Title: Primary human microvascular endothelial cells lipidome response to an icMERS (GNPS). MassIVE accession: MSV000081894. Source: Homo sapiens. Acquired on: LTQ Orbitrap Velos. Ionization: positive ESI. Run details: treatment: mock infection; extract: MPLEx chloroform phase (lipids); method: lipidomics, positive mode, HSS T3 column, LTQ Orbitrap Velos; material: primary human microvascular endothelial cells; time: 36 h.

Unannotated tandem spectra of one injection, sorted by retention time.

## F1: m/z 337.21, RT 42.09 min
97.065 15
109.111 20
123.088 22
151.188 15
153.162 4
165.161 7
177.220 4
183.171 5
193.197 5
207.201 5
211.193 4
213.039 5
223.130 4
253.065 7
263.313 8
275.208 4
281.180 4
291.348 13
301.212 14
309.243 5
319.338 100
320.292 4

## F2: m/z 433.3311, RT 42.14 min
85.081 36
99.090 15
127.104 57
141.120 66
148.995 23
275.102 100
289.104 93
293.119 23
307.175 15
415.424 5

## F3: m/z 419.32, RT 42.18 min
85.118 14
113.105 10
127.060 56
141.098 9
149.017 74
247.149 10
261.145 16
265.323 6
275.081 100
279.198 4
289.088 14
293.125 25
303.117 11
307.310 4
363.192 11
373.227 4
401.368 38

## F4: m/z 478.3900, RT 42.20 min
432.751 12
433.381 100
460.435 14
461.308 6

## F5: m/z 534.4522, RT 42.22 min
181.231 7
268.228 14
269.233 5
335.366 5
336.347 6
404.387 8
405.459 5
422.385 8
447.347 10
457.485 8
459.360 5
474.397 12
476.496 15
478.449 16
479.372 17
488.689 5
490.421 12
498.721 13
499.585 10
516.590 100
517.385 54
526.411 7

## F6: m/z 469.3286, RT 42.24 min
171.033 9
203.258 5
227.189 8
259.252 6
283.327 5
323.363 5
325.366 5
329.233 100
330.235 10
339.394 7
368.339 25
369.131 5
381.415 6
409.283 13
413.254 9
423.440 13
433.449 8
434.516 5
437.385 7
451.459 56
452.533 34
460.828 7

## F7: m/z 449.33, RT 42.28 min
85.108 22
109.090 9
123.063 10
141.182 22
142.109 26
149.068 6
151.111 13
179.169 7
265.258 5
289.179 9
290.185 15
291.217 20
307.252 13
308.188 37
309.183 49
389.469 6
391.407 16
392.459 7
393.421 13
413.351 7
431.412 100
432.267 6

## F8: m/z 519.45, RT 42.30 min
251.133 3
363.343 4
364.452 15
365.433 13
405.424 14
406.341 86
407.319 100
408.324 3
446.427 3
447.472 8
461.419 3
501.485 26
503.385 5
504.447 24

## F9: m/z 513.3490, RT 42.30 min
401.224 19
457.287 100
513.349 16

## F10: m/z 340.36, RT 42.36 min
83.082 12
95.125 12
122.143 24
127.112 37
157.127 16
183.235 18
186.234 13
212.227 26
226.752 19
242.307 26
247.241 32
253.231 18
267.228 23
276.214 19
280.151 27
282.319 15
283.197 13
284.284 45
287.262 17
297.676 15
311.216 24
323.323 100

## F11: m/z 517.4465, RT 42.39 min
363.361 16
405.364 100
406.030 5
445.457 4
502.490 12

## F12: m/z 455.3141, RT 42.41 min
175.052 8
217.176 15
245.281 22
282.053 8
301.133 9
315.222 32
316.323 8
323.384 10
329.268 41
341.167 9
377.288 11
395.118 17
397.305 15
399.279 75
400.317 10
413.436 36
419.387 11
422.437 16
423.401 15
436.711 48
437.525 100
438.433 48

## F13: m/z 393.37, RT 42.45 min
109.149 8
123.129 5
137.151 5
151.067 7
155.094 5
165.139 8
197.206 5
225.152 5
235.201 5
239.261 7
249.237 8
253.212 7
267.234 10
281.175 14
295.274 8
309.363 15
323.337 10
337.273 7
347.386 8
357.392 13
375.362 100
376.298 17

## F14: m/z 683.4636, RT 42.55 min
253.138 3
283.295 15
285.198 3
291.226 5
298.292 3
309.331 5
323.329 4
324.370 4
325.314 9
494.199 5
497.382 3
559.612 3
571.677 4
585.671 5
624.508 3
625.499 3
665.654 30
666.403 100
667.060 6

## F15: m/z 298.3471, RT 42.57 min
57.045 9
85.875 5
98.113 7
113.113 13
122.919 8
127.137 8
213.107 3
224.257 4
225.263 4
234.135 17
238.178 4
239.298 16
252.201 9
253.974 4
257.962 4
262.297 28
277.208 5
280.320 100
281.243 25

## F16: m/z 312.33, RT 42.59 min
74.087 5
95.130 10
127.071 8
136.030 8
164.028 9
167.200 9
183.147 6
193.153 5
225.037 8
226.252 9
233.934 8
239.160 6
250.192 8
251.252 6
252.248 10
254.189 10
258.242 6
267.299 18
270.244 8
276.258 22
294.226 100
295.223 28

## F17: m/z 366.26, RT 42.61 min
95.129 8
97.077 10
109.108 7
184.217 10
224.226 7
240.287 9
254.291 7
270.297 7
282.328 10
296.270 21
306.341 9
307.312 7
308.298 15
309.165 7
311.319 17
320.213 12
321.252 11
324.293 13
331.360 15
338.407 12
348.311 100
349.377 59

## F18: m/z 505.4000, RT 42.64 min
123.118 5
165.140 4
177.070 6
207.257 4
281.215 3
341.246 3
377.466 8
383.335 3
403.428 4
407.328 7
413.335 4
417.462 5
445.473 6
447.400 5
449.318 12
459.519 8
461.248 4
469.470 12
487.491 100
488.272 4
496.096 5
497.018 12

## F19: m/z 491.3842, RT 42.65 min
109.055 4
123.079 9
151.173 4
153.177 4
165.215 5
281.226 3
359.308 3
375.396 4
417.485 3
431.423 17
433.461 12
435.370 10
445.425 9
446.496 9
449.373 5
455.496 9
473.386 100
474.444 10
483.139 6

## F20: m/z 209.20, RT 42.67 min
139.174 6
149.018 98
167.070 62
182.194 10
191.040 100

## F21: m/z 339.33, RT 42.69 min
135.140 4
213.203 8
227.201 8
241.292 5
265.329 7
269.157 6
283.345 6
293.348 4
321.315 100
322.307 13

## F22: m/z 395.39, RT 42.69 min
95.085 37
97.101 42
107.085 21
109.101 100
111.117 41
115.076 12
121.101 26
123.117 55
125.096 29
125.133 17
127.112 9
135.117 15
137.133 24
149.133 53
151.148 37
163.148 12
165.165 10
167.143 8
177.164 10
191.180 18
205.196 8
395.389 41

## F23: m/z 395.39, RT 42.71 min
107.067 4
109.149 12
123.124 16
125.105 8
137.124 6
149.094 16
151.174 8
153.189 5
163.194 7
165.141 9
167.214 5
177.131 6
191.108 21
205.227 5
233.201 11
319.380 6
335.249 4
337.355 11
339.313 14
359.318 46
377.321 100
378.221 9

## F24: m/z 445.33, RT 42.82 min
83.095 14
85.093 15
97.121 3
132.136 20
139.102 100
141.139 52
148.933 8
189.165 6
287.039 45
288.041 4
289.103 64
305.206 14
307.170 53
314.355 23
389.166 18
427.325 29
428.427 5
429.104 16

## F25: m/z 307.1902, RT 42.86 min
57.027 5
141.170 21
149.029 100
167.032 77
289.282 27

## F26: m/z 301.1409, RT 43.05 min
69.056 5
135.097 4
137.114 8
147.104 13
175.171 12
176.108 6
188.984 4
195.023 4
197.194 14
203.207 4
215.194 8
217.254 7
225.277 4
227.084 13
241.199 19
255.302 8
258.048 8
265.287 9
269.179 12
271.203 3
273.209 6
283.310 100

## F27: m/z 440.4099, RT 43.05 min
283.264 11
300.290 15
340.321 58
384.348 3
440.411 100

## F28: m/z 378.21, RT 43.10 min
98.920 51
99.044 97
107.087 81
107.129 64
109.102 100
111.081 99
114.119 63
123.117 100
136.980 75
232.217 56
294.754 60
312.700 56
324.843 70
349.267 61
373.995 65
374.777 60

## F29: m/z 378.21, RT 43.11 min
97.124 29
99.138 26
101.139 18
109.135 11
113.097 26
123.153 24
130.995 8
137.167 15
195.206 11
247.292 10
251.314 7
276.219 7
304.123 7
322.212 7
327.303 7
331.233 8
332.302 11
334.347 12
343.306 8
349.209 9
360.345 100
361.372 60

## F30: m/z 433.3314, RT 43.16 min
85.117 47
99.120 23
127.077 69
141.124 81
149.007 52
275.075 100
289.069 95
293.177 24
307.182 31

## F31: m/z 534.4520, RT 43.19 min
123.132 6
169.095 5
185.093 5
222.158 5
328.946 9
377.118 4
392.475 10
404.268 5
412.213 8
428.345 6
447.448 18
460.551 5
474.287 25
476.470 14
477.499 7
478.523 16
488.531 6
515.627 8
516.493 100
517.435 39
525.195 5
528.397 7

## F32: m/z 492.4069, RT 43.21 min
433.427 3
437.182 7
447.356 15
448.409 100
457.468 3
475.483 27

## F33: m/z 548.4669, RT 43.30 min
123.136 3
210.127 9
211.165 4
264.180 9
270.200 11
394.422 10
436.284 4
437.308 7
449.500 7
474.430 4
488.308 3
490.475 4
493.161 61
512.793 10
513.541 15
530.503 100
531.419 65

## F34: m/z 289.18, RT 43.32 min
107.135 12
125.111 7
163.027 12
166.151 5
175.135 6
176.112 3
189.215 3
205.085 7
215.242 5
219.258 12
226.837 6
228.211 11
229.176 19
253.059 7
259.108 6
271.287 100
272.213 25
273.165 24

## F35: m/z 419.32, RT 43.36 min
85.111 23
111.130 4
113.146 10
123.065 5
127.069 64
137.123 4
141.170 11
148.995 66
167.038 4
177.155 4
191.244 4
261.027 22
275.100 100
279.328 4
289.072 31
293.199 25
303.332 4
361.389 10
363.162 23
383.370 7
401.400 48
402.368 17

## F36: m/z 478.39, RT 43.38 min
406.480 5
433.325 100
447.382 9
461.564 11

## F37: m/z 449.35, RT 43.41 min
99.102 34
100.129 15
141.157 100
142.143 75
149.048 8
150.078 6
167.161 4
168.090 4
289.188 22
290.196 52
291.197 52
307.248 17
308.208 75
309.239 89
391.443 6
431.444 44

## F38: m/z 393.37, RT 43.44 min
109.116 6
137.100 6
151.106 7
179.209 6
183.170 7
193.202 6
197.181 6
211.232 6
225.219 7
239.249 12
249.281 10
253.223 12
267.336 13
281.261 15
295.299 14
309.335 17
323.349 10
337.353 8
347.431 10
357.417 10
375.418 100
376.313 14

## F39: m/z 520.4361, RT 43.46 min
123.167 6
152.126 6
236.274 5
252.249 4
266.224 6
298.724 4
309.360 5
390.417 8
413.495 3
418.390 4
433.422 5
446.656 4
447.447 38
457.353 4
461.829 4
464.478 6
474.707 12
478.401 9
484.651 10
502.580 100
503.447 70
504.416 4

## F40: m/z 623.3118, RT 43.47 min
95.085 8
109.101 5
227.201 12
228.205 7
309.281 5
322.015 6
343.074 6
399.136 44
455.199 100
511.261 60
567.324 6

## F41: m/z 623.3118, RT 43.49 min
227.124 4
267.239 19
322.074 11
511.205 14
567.308 100
605.725 15
606.342 26

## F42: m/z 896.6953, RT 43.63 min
282.982 23
449.378 20
450.496 36
470.410 27
546.433 24
557.313 25
582.947 23
592.143 39
612.369 51
615.384 39
636.659 43
637.551 22
689.773 30
711.715 98
712.744 19
798.607 18
809.589 100
810.611 22
837.525 39
838.610 18
878.612 22
879.630 39

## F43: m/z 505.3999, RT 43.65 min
219.231 5
255.943 9
357.277 7
359.301 7
389.678 6
407.459 19
408.315 6
442.417 3
447.391 7
449.201 22
463.557 12
478.411 3
487.452 100
488.797 6
496.953 8

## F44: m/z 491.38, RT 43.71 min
123.038 8
165.102 4
179.226 5
193.246 4
349.327 6
366.426 3
379.256 3
415.492 3
417.426 8
431.485 11
433.438 4
435.398 8
446.380 3
455.463 14
473.446 100
474.447 6
482.925 11

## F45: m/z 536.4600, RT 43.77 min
109.017 7
121.078 6
126.047 7
140.852 9
149.045 46
221.085 14
223.062 8
232.919 7
264.271 12
281.051 99
299.062 100
314.818 8
341.021 9
344.978 13
359.028 19
363.259 7
415.038 74
453.348 6
477.709 8

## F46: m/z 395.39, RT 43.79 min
95.086 15
97.101 20
107.085 6
109.101 37
111.117 20
121.101 8
123.117 21
125.096 15
125.133 8
135.117 7
137.133 11
149.133 27
151.148 16
163.149 6
165.164 6
167.143 7
191.180 13
319.337 5
337.347 4
359.368 5
377.378 11
395.389 100

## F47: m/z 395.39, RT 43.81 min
95.082 7
109.141 14
125.095 15
135.156 4
137.165 6
139.104 4
149.174 21
151.130 9
153.134 6
165.204 8
177.166 6
191.203 27
233.190 13
283.338 4
293.308 3
311.332 3
339.367 10
359.436 48
377.412 100
378.437 5

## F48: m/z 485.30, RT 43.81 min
149.059 68
218.818 35
229.124 40
242.273 39
340.320 100

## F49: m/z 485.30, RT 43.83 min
165.074 6
249.226 6
253.216 11
287.269 6
340.399 25
353.350 8
359.307 9
371.318 11
387.457 7
397.303 7
401.293 8
425.399 6
429.102 39
430.126 6
439.391 11
441.280 7
448.679 8
450.384 18
458.019 7
466.548 56
467.539 98
468.483 100

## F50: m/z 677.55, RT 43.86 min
184.074 100
185.077 29
186.078 12

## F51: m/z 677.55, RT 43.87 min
184.010 100
185.036 28
186.040 15
555.385 4
621.440 10
659.619 15

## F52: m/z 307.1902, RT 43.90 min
57.050 3
71.102 9
99.137 10
141.129 24
149.044 100
167.034 32
289.148 23

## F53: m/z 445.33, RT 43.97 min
81.041 7
99.120 16
132.131 30
139.079 100
141.106 57
149.029 14
167.130 5
189.166 8
207.219 4
277.295 6
287.136 57
289.252 72
305.217 18
307.152 89
369.317 4
387.418 5
389.335 30
399.440 6
409.490 7
427.405 92
428.483 8
429.202 44

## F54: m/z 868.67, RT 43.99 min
227.180 68
255.225 100
283.305 6
299.334 3
584.325 3
683.791 7
850.871 7
851.759 5

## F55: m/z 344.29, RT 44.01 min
106.092 11
200.998 6
217.088 11
221.192 10
228.151 10
229.145 4
235.250 10
243.221 4
244.110 22
254.269 8
270.747 4
284.301 28
286.253 4
298.304 6
300.783 8
308.093 4
309.271 17
311.340 30
316.162 9
326.117 37
327.216 100
329.679 6

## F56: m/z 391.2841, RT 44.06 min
113.108 26
149.005 100
167.035 22
261.019 12
279.131 82
373.390 8

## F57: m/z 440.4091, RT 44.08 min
283.264 11
300.290 14
340.322 60
384.348 3
440.411 100

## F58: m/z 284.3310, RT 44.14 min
71.000 8
102.070 3
139.999 5
151.165 5
157.180 10
166.156 3
171.987 3
186.220 5
199.933 24
204.968 4
210.196 4
222.124 7
241.203 4
254.091 7
256.160 5
266.249 100
267.262 40

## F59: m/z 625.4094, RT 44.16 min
201.119 5
251.034 13
339.238 9
341.133 8
411.375 8
503.404 8
515.332 33
517.354 37
533.314 42
569.422 12
607.374 100
608.352 4

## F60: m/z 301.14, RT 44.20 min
84.992 9
113.136 12
137.075 18
145.103 3
149.152 8
157.161 4
161.121 8
175.095 4
176.032 5
187.130 7
191.130 14
217.158 24
227.139 17
240.279 100
241.167 8
242.258 5
243.214 26
254.951 21
257.209 7
259.328 10
269.245 8
283.343 84

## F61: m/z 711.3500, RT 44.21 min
95.086 5
109.102 4
111.117 4
135.116 3
155.011 5
184.074 100
185.078 10
226.929 4
264.268 12
309.278 6
319.304 4
363.169 3

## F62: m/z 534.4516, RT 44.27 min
121.124 12
195.159 11
199.092 10
361.233 8
374.368 10
405.365 14
422.325 16
432.509 9
438.380 9
447.410 79
449.264 12
450.323 13
453.056 18
462.364 11
474.434 13
478.417 27
481.266 15
490.556 22
499.557 29
501.701 12
516.483 100
517.329 52

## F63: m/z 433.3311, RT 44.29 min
85.082 45
99.108 18
127.124 70
141.083 78
149.011 27
275.080 95
289.068 100
293.118 23
307.113 29
